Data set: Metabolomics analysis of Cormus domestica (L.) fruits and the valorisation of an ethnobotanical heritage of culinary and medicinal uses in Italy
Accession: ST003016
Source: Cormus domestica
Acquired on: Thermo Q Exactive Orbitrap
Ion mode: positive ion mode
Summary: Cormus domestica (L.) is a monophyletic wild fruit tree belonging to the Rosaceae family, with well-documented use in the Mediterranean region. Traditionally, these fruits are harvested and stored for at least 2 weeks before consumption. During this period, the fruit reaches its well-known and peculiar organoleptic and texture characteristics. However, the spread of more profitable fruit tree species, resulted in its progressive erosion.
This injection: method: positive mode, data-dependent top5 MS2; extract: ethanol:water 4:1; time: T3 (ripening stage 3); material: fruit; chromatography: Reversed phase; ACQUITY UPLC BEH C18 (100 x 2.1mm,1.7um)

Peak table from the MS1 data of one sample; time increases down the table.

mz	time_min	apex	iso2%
631.3506	12.03	1.7e6	-
959.6573	12.03	1.2e6	-
337.1642	12.03	1.1e6	-
939.6888	12.03	8.9e5	-
116.9899	12.03	6.5e5	-
513.3701	12.06	3.7e6	-
722.5267	12.06	3.5e6	-
663.4528	12.06	3.0e6	-
492.4408	12.06	2.6e6	-
149.0230	12.11	1.7e6	-
566.8881	12.14	1.4e6	-
261.1306	12.14	1.3e6	-
327.1775	12.14	9.2e5	-
231.0473	12.14	7.4e5	-
764.8333	12.14	5.2e5	-
136.0731	12.15	6.8e5	-
116.9816	12.19	7.4e5	-
237.1094	12.20	1.2e6	-
340.9315	12.20	6.3e5	-
302.1441	12.21	2.2e6	-
199.0936	12.23	7.9e5	-
172.9877	12.23	7.2e5	-
204.0557	12.24	5.7e6	-
281.1721	12.24	6.6e5	-
161.0563	12.24	5.1e5	-
201.0730	12.25	4.8e5	-
195.0986	12.27	6.7e5	-
120.1017	12.29	9.6e5	-
213.1458	12.31	1.8e6	-
227.9544	12.31	9.9e5	-
149.0229	12.32	1.6e6	-
770.8502	12.32	5.4e5	-
223.0936	12.33	6.2e5	-
272.9441	12.34	1.3e6	-
131.1622	12.34	1.3e6	-
149.0182	12.34	7.6e5	-
267.0324	12.34	6.3e5	-
267.1564	12.34	4.9e5	-
172.9876	12.36	6.5e5	-
201.0367	12.37	1.4e6	-
560.8711	12.37	1.2e6	-
255.1563	12.39	1.8e6	-
157.0468	12.39	7.7e5	-
116.9817	12.39	7.6e5	-
255.1199	12.39	5.3e5	-
187.0575	12.40	9.8e5	-
89.1153	12.40	8.0e5	-
191.0313	12.40	5.4e5	-
204.9568	12.42	1.5e6	-
452.8584	12.42	5.2e5	-
149.0229	12.44	1.7e6	-
855.7386	12.44	5.8e5	-
380.8754	12.45	1.3e6	-
628.8585	12.45	9.6e5	-
116.9818	12.45	7.6e5	-
492.8837	12.46	1.6e6	-
141.9583	12.46	7.6e5	-
213.1092	12.48	6.3e5	-
182.0413	12.48	4.8e5	-
171.0625	12.49	5.4e5	-
225.0341	12.50	1.3e6	-
211.0937	12.50	1.1e6	-
217.0680	12.50	1.0e6	-
353.1451	12.50	8.0e5	-
149.0061	12.52	1.0e6	-
301.0750	12.52	8.7e5	-
379.2814	12.52	5.5e5	-
349.1831	12.52	5.4e5	-
103.1309	12.53	1.3e6	-
294.9387	12.54	4.2e6	-
205.0567	12.54	9.5e5	-
209.0782	12.54	7.3e5	-
173.0418	12.56	1.4e6	-
197.0781	12.56	1.0e6	-
149.0181	12.56	7.7e5	-
245.0782	12.56	6.4e5	-
185.1145	12.57	5.1e6	-
157.0833	12.57	4.7e6	-
171.0989	12.57	3.6e6	-
281.0481	12.57	3.4e6	-
173.0782	12.57	2.5e6	-
498.9007	12.57	2.0e6	-
225.1094	12.57	1.8e6	-
253.1407	12.57	1.6e6	-
316.8838	12.57	1.5e6	-
448.8628	12.57	1.4e6	-
237.1457	12.57	9.5e5	-
305.1570	12.57	8.6e5	-
259.0937	12.57	5.1e5	-
236.0713	12.58	1.7e6	-
239.1614	12.58	1.6e6	-
242.2839	12.58	1.5e6	-
341.1568	12.58	8.0e5	-
696.8460	12.59	6.8e5	-
430.9133	12.61	3.3e6	-
217.1043	12.61	2.0e6	-
180.1355	12.61	6.9e5	-
149.0069	12.62	1.1e6	-
86.0963	12.62	9.7e5	-
116.9822	12.62	8.4e5	-
382.8722	12.62	8.2e5	-
216.9223	12.63	1.0e6	-
133.0395	12.63	5.8e5	-
116.1432	12.65	3.6e6	-
145.0493	12.65	1.2e6	-
149.0182	12.65	9.2e5	-
387.0565	12.65	8.1e5	-
854.7282	12.65	6.6e5	-
362.9259	12.66	4.0e6	-
129.0300	12.66	1.9e6	-
84.0806	12.67	5.0e5	-
75.0997	12.69	1.3e6	-
128.1431	12.69	7.1e5	-
249.1571	12.69	6.9e5	-
385.2920	12.69	5.1e5	-
548.5032	12.70	5.2e6	-
576.5345	12.70	3.0e6	-
475.4138	12.70	1.5e6	-
560.5033	12.70	1.4e6	-
107.0490	12.70	1.2e6	-
141.1384	12.70	9.6e5	-
149.0066	12.70	9.3e5	-
116.9816	12.70	8.1e5	-
133.0291	12.70	6.1e5	-
303.8972	12.70	6.0e5	-
590.5500	12.70	5.9e5	-
149.0230	12.71	1.6e6	-
853.7246	12.71	1.2e6	-
641.5107	12.71	1.0e6	-
229.1406	12.71	7.4e5	-
356.9090	12.72	3.0e6	-
634.8754	12.72	1.1e6	-
297.1960	12.74	1.2e6	-
80.9477	12.74	8.0e5	-
882.7589	12.78	1.1e6	-
186.0452	12.78	7.2e5	-
215.1250	12.79	7.1e5	-
141.9584	12.80	1.3e6	-
702.8629	12.80	8.1e5	-
516.8501	12.80	5.9e5	-
236.9066	12.82	5.6e5	-
168.9955	12.83	1.4e6	-
183.0987	12.83	5.8e5	-
324.2165	12.83	5.3e5	-
186.1178	12.83	5.1e5	-
149.0070	12.84	9.4e5	-
197.1144	12.84	7.3e5	-
304.8942	12.86	7.9e5	-
139.0728	12.86	7.8e5	-
169.0467	12.86	6.0e5	-
141.0884	12.87	1.1e6	-
155.1039	12.87	6.1e5	-
201.1094	12.88	2.5e6	-
145.0494	12.88	1.2e6	-
203.0425	12.88	4.9e5	-
149.0229	12.91	1.6e6	-
181.0831	12.91	1.0e6	-
335.1250	12.92	6.7e5	-
136.1119	12.92	5.7e5	-
881.7532	12.93	1.8e6	-
384.8711	12.93	5.2e5	-
185.0781	12.93	4.8e5	-
239.1250	12.95	1.7e6	-
183.0625	12.95	9.1e5	-
312.8882	12.96	3.9e6	-
248.8965	12.96	1.1e6	-
450.8595	12.96	8.5e5	-
156.9540	12.96	6.2e5	-
424.8963	12.97	2.4e6	-
149.0055	12.97	1.2e6	-
116.9814	12.97	1.1e6	-
251.1250	12.97	4.8e5	-
130.1224	12.99	8.8e5	-
110.0085	12.99	7.9e5	-
242.9253	12.99	7.1e5	-
510.8334	12.99	5.8e5	-
554.8542	12.99	5.2e5	-
418.8794	13.00	1.2e6	-
200.1335	13.00	1.1e6	-
133.0297	13.00	6.8e5	-
152.9469	13.01	5.8e6	-
137.0657	13.01	3.0e6	-
282.9048	13.01	2.3e6	-
246.8977	13.01	1.8e6	-
350.8921	13.01	1.7e6	-
486.8667	13.01	8.2e5	-
230.9660	13.01	5.7e5	-
170.9573	13.01	5.4e5	-
87.0827	13.01	5.2e5	-
151.0449	13.02	4.8e6	30
184.9731	13.02	4.2e6	-
161.0293	13.02	3.1e6	-
119.0551	13.02	2.8e6	-
145.9541	13.02	1.4e6	-
376.8553	13.02	9.1e5	-
174.0608	13.02	8.9e5	-
314.9308	13.02	6.7e5	-
169.0830	13.02	6.4e5	-
444.8429	13.02	4.9e5	-
142.0347	13.04	6.2e6	18
105.0395	13.04	5.0e6	15
130.9874	13.04	4.8e6	-
162.9913	13.04	2.8e6	-
151.0813	13.04	1.4e6	-
374.8586	13.04	1.4e6	-
310.8671	13.04	1.0e6	-
249.0453	13.04	1.0e6	-
157.0017	13.04	8.7e5	-
152.0079	13.04	7.7e5	-
212.9352	13.04	5.2e5	-
100.1119	13.04	4.9e5	-
879.7403	13.05	6.3e6	-
246.9436	13.05	4.9e6	-
131.9612	13.05	4.4e6	-
119.0188	13.05	3.5e6	-
244.9008	13.05	3.1e6	-
278.9699	13.05	2.3e6	-
176.9134	13.05	2.1e6	-
143.9966	13.05	1.9e6	-
172.9698	13.05	1.1e6	-
190.0384	13.05	1.0e6	-
140.9614	13.05	8.1e5	-
223.0486	13.05	8.0e5	-
451.3607	13.05	7.1e5	-
442.8459	13.05	6.9e5	-
217.0742	13.05	6.4e5	-
193.0554	13.05	5.9e5	-
139.0633	13.05	5.3e5	-
88.9908	13.06	6.1e6	-
895.7141	13.06	3.7e6	27
306.8712	13.06	3.2e6	-
122.0962	13.06	2.2e6	-
214.9172	13.06	2.1e6	-
308.8683	13.06	2.0e6	-
118.9636	13.06	1.5e6	-
163.0274	13.06	1.5e6	-
235.0849	13.06	1.3e6	-
267.0386	13.06	1.1e6	-
290.9176	13.06	1.0e6	-
209.0331	13.06	9.4e5	-
159.9900	13.06	8.7e5	-
127.1227	13.06	8.0e5	-
155.0008	13.06	7.4e5	-
152.9691	13.06	6.4e5	-
112.0068	13.06	5.6e5	-
171.0331	13.06	5.0e5	-
102.9701	13.07	5.8e6	-
238.8837	13.07	4.0e6	-
306.9320	13.07	3.6e6	-
116.9823	13.07	2.7e6	-
240.8806	13.07	2.5e6	-
116.9902	13.07	2.3e6	-
172.9865	13.07	2.1e6	-
118.9900	13.07	2.1e6	-
203.0582	13.07	1.5e6	-
117.9819	13.07	1.5e6	-
242.8796	13.07	1.4e6	-
131.0014	13.07	1.2e6	-
426.8311	13.07	1.2e6	-
297.0491	13.07	1.1e6	-
88.9523	13.07	1.1e6	-
286.9587	13.07	1.1e6	-
143.9526	13.07	1.0e6	-
89.9608	13.07	9.2e5	-
201.0061	13.07	8.9e5	-
462.7921	13.07	7.3e5	-
98.9611	13.07	6.7e5	-
338.8972	13.07	6.5e5	-
448.3564	13.07	6.4e5	-
166.0642	13.07	6.0e5	-
193.0831	13.07	5.1e5	-
130.9875	13.09	6.0e6	-
162.9914	13.09	3.1e6	-
199.0108	13.09	2.5e6	-
207.0015	13.09	2.4e6	-
151.0079	13.09	2.3e6	-
314.8850	13.09	2.2e6	-
182.9818	13.09	1.5e6	-
178.9103	13.09	1.4e6	-
208.9396	13.09	1.4e6	-
247.0119	13.09	1.3e6	-
279.9105	13.09	1.2e6	-
176.9786	13.09	1.2e6	-
256.8944	13.09	1.1e6	-
617.5109	13.09	1.0e6	-
210.9364	13.09	9.6e5	-
195.0175	13.09	9.3e5	-
138.9892	13.09	9.3e5	-
152.0079	13.09	9.0e5	-
288.8791	13.09	8.4e5	-
176.0226	13.09	7.7e5	-
136.0355	13.09	6.6e5	-
140.9579	13.09	6.3e5	-
170.0962	13.09	6.1e5	-
258.8915	13.09	6.0e5	-
184.9953	13.09	6.0e5	-
362.8639	13.09	5.8e5	-
139.9877	13.09	5.5e5	-
285.1670	13.09	5.5e5	-
71.9880	13.09	5.5e5	-
400.8682	13.09	5.4e5	-
416.3731	13.09	5.1e5	-
311.9366	13.09	5.0e5	-
149.9718	13.09	4.8e5	-
96.9625	13.10	5.8e6	-
296.8735	13.10	3.2e6	-
132.9826	13.10	2.2e6	-
174.9822	13.10	2.0e6	-
108.9259	13.10	1.9e6	-
123.9825	13.10	1.9e6	-
172.9706	13.10	1.8e6	-
136.9539	13.10	1.7e6	-
162.0054	13.10	1.4e6	-
107.9597	13.10	1.4e6	-
174.9672	13.10	1.0e6	-
320.9051	13.10	9.9e5	-
428.8294	13.10	9.5e5	-
112.9215	13.10	7.4e5	-
95.9545	13.10	7.3e5	-
364.8607	13.10	7.3e5	-
460.7954	13.10	6.7e5	-
281.9074	13.10	6.6e5	-
464.7905	13.10	6.6e5	-
146.0027	13.10	6.4e5	-
116.9479	13.10	6.3e5	-
106.9636	13.10	6.0e5	-
318.8554	13.10	6.0e5	-
103.9779	13.10	5.8e5	-
291.0049	13.10	5.3e5	-
292.9161	13.10	5.1e5	-
121.9870	13.11	5.2e6	-
143.9588	13.11	4.6e6	-
159.9820	13.11	3.2e6	-
149.0231	13.11	2.8e6	-
173.0285	13.11	2.7e6	-
184.9853	13.11	2.2e6	-
429.2397	13.11	2.1e6	-
172.9866	13.11	1.8e6	-
127.9639	13.11	1.5e6	-
167.9630	13.11	1.2e6	-
317.1147	13.11	1.2e6	-
300.8691	13.11	1.1e6	-
124.9722	13.11	1.0e6	-
190.9894	13.11	9.8e5	-
424.8343	13.11	8.7e5	-
279.0930	13.11	8.2e5	-
874.7845	13.11	7.8e5	-
124.9757	13.11	7.5e5	-
112.9750	13.11	7.0e5	-
249.1846	13.11	6.4e5	-
129.9593	13.11	6.3e5	-
585.3547	13.11	6.2e5	-
311.2570	13.11	5.8e5	-
366.8591	13.11	5.6e5	-
185.0311	13.11	5.3e5	-
148.9738	13.11	5.1e5	-
419.3146	13.11	4.8e5	-
160.9597	13.13	5.8e6	57
134.9584	13.13	4.0e6	-
131.9750	13.13	3.0e6	-
294.8767	13.13	2.8e6	-
116.1069	13.13	2.6e6	-
259.0662	13.13	1.9e6	-
191.0224	13.13	1.8e6	-
907.7713	13.13	1.7e6	-
170.9441	13.13	1.6e6	-
179.9779	13.13	1.4e6	-
170.9777	13.13	1.2e6	-
337.9000	13.13	1.1e6	-
186.9811	13.13	9.8e5	-
335.9035	13.13	9.3e5	-
322.9046	13.13	8.4e5	-
205.0858	13.13	7.9e5	-
254.9324	13.13	6.1e5	-
217.1432	13.13	5.6e5	-
264.8470	13.13	5.4e5	-
230.8897	13.13	5.4e5	-
161.9856	13.13	5.0e5	-
171.0737	13.13	4.9e5	-
265.1794	13.13	4.8e5	-
155.0291	13.14	5.4e6	-
205.0048	13.14	4.5e6	-
98.9594	13.14	4.0e6	-
202.9702	13.14	3.9e6	68
192.0082	13.14	3.9e6	-
332.8952	13.14	3.8e6	34
205.9875	13.14	3.8e6	-
288.9894	13.14	3.7e6	-
100.9582	13.14	3.2e6	-
127.0344	13.14	3.1e6	-
643.5266	13.14	3.0e6	-
168.9472	13.14	2.6e6	-
318.9086	13.14	2.2e6	-
128.9887	13.14	1.8e6	-
262.9160	13.14	1.5e6	-
923.7443	13.14	1.3e6	-
186.9942	13.14	1.3e6	-
110.9781	13.14	1.1e6	-
659.5001	13.14	9.4e5	-
108.0806	13.14	7.7e5	-
